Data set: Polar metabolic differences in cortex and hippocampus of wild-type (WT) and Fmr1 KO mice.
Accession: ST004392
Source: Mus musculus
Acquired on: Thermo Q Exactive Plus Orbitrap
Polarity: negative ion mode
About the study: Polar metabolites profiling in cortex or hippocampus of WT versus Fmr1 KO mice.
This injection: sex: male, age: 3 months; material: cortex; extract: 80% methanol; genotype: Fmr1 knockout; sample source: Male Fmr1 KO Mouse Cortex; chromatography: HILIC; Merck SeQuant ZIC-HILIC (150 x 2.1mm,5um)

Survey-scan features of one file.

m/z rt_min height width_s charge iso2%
148.964 10.80 1.1e5 16 - -
218.012 10.80 5.0e4 15 - -
633.128 10.80 3.3e5 20 1 -
226.942 10.80 2.4e5 23 - -
322.930 10.80 1.5e5 15 1 5
306.067 10.80 8.7e4 16 - -
115.075 10.82 2.6e5 6 - -
667.065 10.82 1.3e5 22 - -
272.089 10.82 9.3e4 22 - -
123.055 10.82 7.5e4 35 - -
124.050 10.82 6.3e4 22 - -
252.924 10.82 5.5e4 32 - -
313.004 10.82 4.6e4 21 - -
198.917 10.82 4.2e4 32 - -
206.030 10.82 3.9e4 19 - -
731.103 10.82 3.9e4 20 - -
143.034 10.82 3.8e4 19 - -
211.001 10.82 3.6e4 25 - -
246.062 10.83 3.9e4 15 - -
132.056 10.85 3.0e5 13 - -
145.051 10.85 2.9e5 15 - -
122.035 10.85 1.7e5 25 - -
91.029 10.85 1.6e5 25 - -
120.056 10.85 1.5e5 35 - -
157.051 10.85 1.5e5 17 - -
130.040 10.85 1.5e5 17 - -
121.051 10.85 1.5e5 25 - -
134.035 10.85 1.5e5 17 - -
118.040 10.85 1.5e5 17 - -
163.062 10.85 1.5e5 17 - -
171.067 10.85 1.4e5 25 - -
105.045 10.85 1.1e5 25 - -
150.066 10.85 1.1e5 13 - -
133.051 10.85 1.1e5 25 - -
175.062 10.85 1.1e5 17 - -
175.043 10.85 1.1e5 10 - -
108.019 10.85 9.7e4 25 - -
160.051 10.85 8.5e4 17 - -
162.066 10.85 7.7e4 16 - -
189.078 10.85 7.6e4 12 - -
144.056 10.85 6.7e4 17 - -
669.061 10.85 6.6e4 19 - -
146.071 10.85 5.9e4 16 - -
119.024 10.85 5.6e4 12 - -
158.046 10.85 5.3e4 6 - -
190.073 10.85 5.1e4 6 - -
137.035 10.85 5.0e4 25 - -
110.999 10.85 3.6e4 55 - -
138.066 10.85 3.5e4 10 - -
306.568 10.85 3.4e4 15 - -
89.013 10.85 3.4e4 7 - -
635.125 10.85 3.2e4 13 1 -
123.019 10.85 3.1e4 6 - -
329.028 10.85 6.5e4 13 1 -
191.007 10.87 6.5e4 20 - -
655.110 10.87 6.0e4 22 1 -
338.005 10.87 5.2e4 28 - -
247.057 10.90 3.2e5 25 1 -
130.086 10.90 2.3e5 60 - -
308.978 10.90 6.4e4 21 - -
129.018 10.92 3.0e5 9 - -
229.046 10.92 2.3e5 28 - -
306.006 10.92 6.3e4 17 - -
95.024 10.92 6.2e4 7 - -
113.034 10.92 5.9e4 35 - -
259.014 10.92 5.6e4 23 - -
125.034 10.92 4.9e4 6 - -
99.019 10.92 4.5e4 4 - -
554.124 10.92 3.6e4 16 1 -
324.919 10.95 6.9e4 22 - -
191.031 10.95 4.7e4 6 - -
298.024 10.95 3.4e4 17 - -
131.035 10.97 2.1e5 17 - -
293.534 10.97 5.0e4 17 - -
302.065 10.97 4.6e4 13 - -
164.115 10.97 3.6e4 19 - -
191.104 10.97 3.5e4 10 - -
126.030 10.99 8.0e4 106 - -
286.934 10.99 4.4e4 19 - -
519.995 10.99 3.9e4 20 - -
360.971 11.00 8.6e4 21 1 -
85.028 11.02 2.9e5 10 - -
174.936 11.02 7.9e4 29 - -
194.936 11.02 5.5e4 17 - -
371.975 11.02 5.2e4 26 - -
464.000 11.02 1.1e5 16 - -
404.044 11.02 4.8e4 20 - -
115.075 11.04 2.7e5 23 - -
293.997 11.04 1.3e5 26 - -
191.045 11.04 6.6e4 6 - -
561.977 11.04 5.4e4 17 - -
450.948 11.04 4.2e4 23 - -
191.037 11.04 3.8e4 9 - -
112.011 11.07 2.3e5 12 - -
372.971 11.07 2.1e5 26 1 -
131.035 11.07 1.5e5 4 - -
107.043 11.07 5.8e4 7 - -
93.008 11.07 5.0e4 7 - -
463.986 11.07 4.9e4 16 - -
168.990 11.07 4.3e4 23 - -
237.099 11.07 3.4e4 19 1 -
357.998 11.07 4.0e4 20 - -
191.010 11.09 2.4e5 15 - -
482.962 11.10 1.9e5 18 1 5
128.034 11.12 3.2e5 12 - -
191.028 11.12 2.8e5 25 - -
174.012 11.12 7.4e4 25 - -
103.039 11.12 4.8e4 36 - -
191.001 11.12 4.4e4 6 - -
340.993 11.12 3.9e4 20 - -
133.040 11.12 3.8e4 7 - -
110.024 11.12 3.3e4 7 - -
113.012 11.12 3.3e4 28 - -
436.956 11.12 3.2e4 13 - -
131.035 11.14 8.5e4 6 - -
98.955 11.14 8.4e4 25 - -
147.067 11.14 7.1e4 7 - -
107.024 11.14 5.4e4 9 - -
194.027 11.14 4.9e4 17 - -
201.078 11.14 3.8e4 6 - -
100.039 11.14 3.7e4 31 - -
111.003 11.14 3.6e4 10 - -
180.521 11.14 3.4e4 17 - -
147.029 11.16 1.7e5 32 - -
199.097 11.16 3.9e4 31 - -
194.927 11.19 9.7e4 16 - -
154.998 11.19 6.3e4 23 - -
126.988 11.19 5.6e4 16 - -
217.016 11.19 4.6e4 23 - -
175.115 11.19 4.1e4 81 - -
293.045 11.19 4.0e4 26 - -
220.147 11.19 3.6e4 22 - -
140.965 11.19 3.4e4 17 - -
214.986 11.19 3.2e4 10 - -
212.988 11.21 1.3e5 16 - -
79.956 11.21 4.9e4 25 - -
621.038 11.22 5.0e4 25 1 -
145.051 11.24 2.6e5 7 - -
90.970 11.24 2.4e5 19 - -
191.011 11.24 2.2e5 17 - -
131.035 11.24 1.9e5 6 - -
157.051 11.24 1.4e5 7 - -
133.051 11.24 1.3e5 6 - -
163.062 11.24 1.2e5 32 - -
150.066 11.24 9.0e4 6 - -
147.067 11.24 7.9e4 10 - -
191.046 11.24 7.6e4 12 - -
162.066 11.24 7.0e4 7 - -
187.062 11.24 6.4e4 7 - -
216.909 11.24 5.7e4 15 - -
173.046 11.24 5.5e4 6 - -
130.997 11.24 5.1e4 25 - -
198.077 11.24 4.7e4 6 - -
202.072 11.24 4.0e4 15 - -
216.919 11.24 3.8e4 19 - -
114.018 11.24 3.3e4 25 - -
199.133 11.24 3.2e4 73 - -
206.163 11.24 3.1e4 7 - -
625.187 11.24 1.2e5 16 - -
358.055 11.24 1.2e5 24 1 -
310.969 11.24 3.7e4 13 - -
118.941 11.26 8.9e4 17 - -
190.935 11.26 6.2e4 9 - -
213.001 11.26 5.1e4 20 - -
191.004 11.26 4.3e4 12 - -
190.999 11.26 4.1e4 6 - -
121.028 11.29 2.8e5 9 - -
121.040 11.29 2.4e5 33 - -
432.971 11.29 1.7e5 18 1 3
310.979 11.29 3.7e4 20 - -
90.970 11.31 2.2e5 12 - -
368.999 11.31 2.1e5 23 1 6
931.876 11.31 6.6e4 4 - -
128.071 11.31 6.4e4 17 - -
187.024 11.31 6.2e4 19 - -
560.034 11.31 4.6e4 17 - -
464.072 11.33 5.2e4 17 - -
125.023 11.33 3.5e4 16 - -
121.028 11.36 2.9e5 20 - -
301.531 11.36 7.8e4 16 2 -
208.534 11.36 5.6e4 17 - -
186.114 11.36 3.6e4 23 - -
157.013 11.36 3.4e4 17 - -
231.031 11.38 1.7e5 16 - -
187.144 11.38 4.9e4 16 - -
526.023 11.38 3.7e4 17 - -
191.037 11.38 3.3e4 7 - -
484.049 11.41 2.0e5 16 1 -
80.964 11.41 8.1e4 160 - -
262.006 11.41 3.3e4 17 - -
525.020 11.41 2.7e5 19 - -
626.053 11.41 5.3e4 17 - -
481.978 11.41 4.1e4 21 - -
282.029 11.43 4.0e4 13 - -
310.902 11.43 3.9e4 15 - -
113.023 11.43 3.7e4 65 - -
206.163 11.43 3.2e4 19 - -
740.189 11.43 3.2e4 15 - -
292.892 11.46 8.1e4 17 - -
432.126 11.48 1.6e5 16 1 4
